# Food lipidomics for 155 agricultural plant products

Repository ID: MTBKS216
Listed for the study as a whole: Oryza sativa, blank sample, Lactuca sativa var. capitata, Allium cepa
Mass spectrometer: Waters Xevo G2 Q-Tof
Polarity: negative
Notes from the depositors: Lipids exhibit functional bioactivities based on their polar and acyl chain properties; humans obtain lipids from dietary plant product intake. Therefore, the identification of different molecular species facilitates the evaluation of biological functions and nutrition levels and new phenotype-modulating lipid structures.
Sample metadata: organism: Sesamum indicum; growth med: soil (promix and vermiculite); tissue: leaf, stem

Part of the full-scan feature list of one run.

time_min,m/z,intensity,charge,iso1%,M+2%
6.74,195.803,1.4e2,-,-,-
6.75,144.922,1.3e2,-,-,-
6.75,619.567,4.8e2,-,-,-
6.76,739.697,1.4e2,-,-,-
6.76,181.075,1.3e2,-,-,-
6.76,563.545,6.6e2,-,-,-
6.76,180.840,6.0e2,-,-,-
6.76,1033.795,4.3e2,-,-,-
6.76,142.880,3.9e2,-,-,-
6.76,952.530,2.1e2,-,-,-
6.76,148.053,1.2e2,-,-,-
6.77,197.808,6.4e2,-,-,-
6.77,121.046,3.5e2,-,-,-
6.77,479.493,2.6e2,-,-,-
6.77,286.757,1.1e2,-,-,-
6.77,219.849,3.4e2,-,-,-
6.77,754.702,2.3e2,-,-,-
6.77,943.716,2.1e2,-,-,-
6.77,182.839,4.0e2,-,-,-
6.77,916.715,2.5e2,-,-,-
6.78,299.200,4.6e2,-,-,-
6.78,868.676,4.0e2,-,-,-
6.78,322.722,2.6e2,-,-,-
6.79,479.486,4.7e2,-,-,-
6.79,1034.803,3.5e2,-,-,-
6.79,1033.818,3.0e2,-,-,-
6.79,1448.972,2.4e2,-,-,-
6.79,857.684,2.2e2,-,-,-
6.79,257.816,2.1e2,-,-,-
6.79,142.885,1.5e2,-,-,-
6.79,800.541,1.4e2,-,-,-
6.79,622.507,6.8e2,-,-,-
6.79,1448.950,2.2e2,-,-,-
6.79,670.460,1.9e2,-,-,-
6.79,755.709,1.8e2,-,-,-
6.80,880.676,2.4e2,-,-,-
6.80,776.665,3.0e2,-,-,-
6.80,144.882,2.9e2,-,-,-
6.80,937.544,2.6e2,-,-,-
6.80,720.492,2.6e2,-,-,-
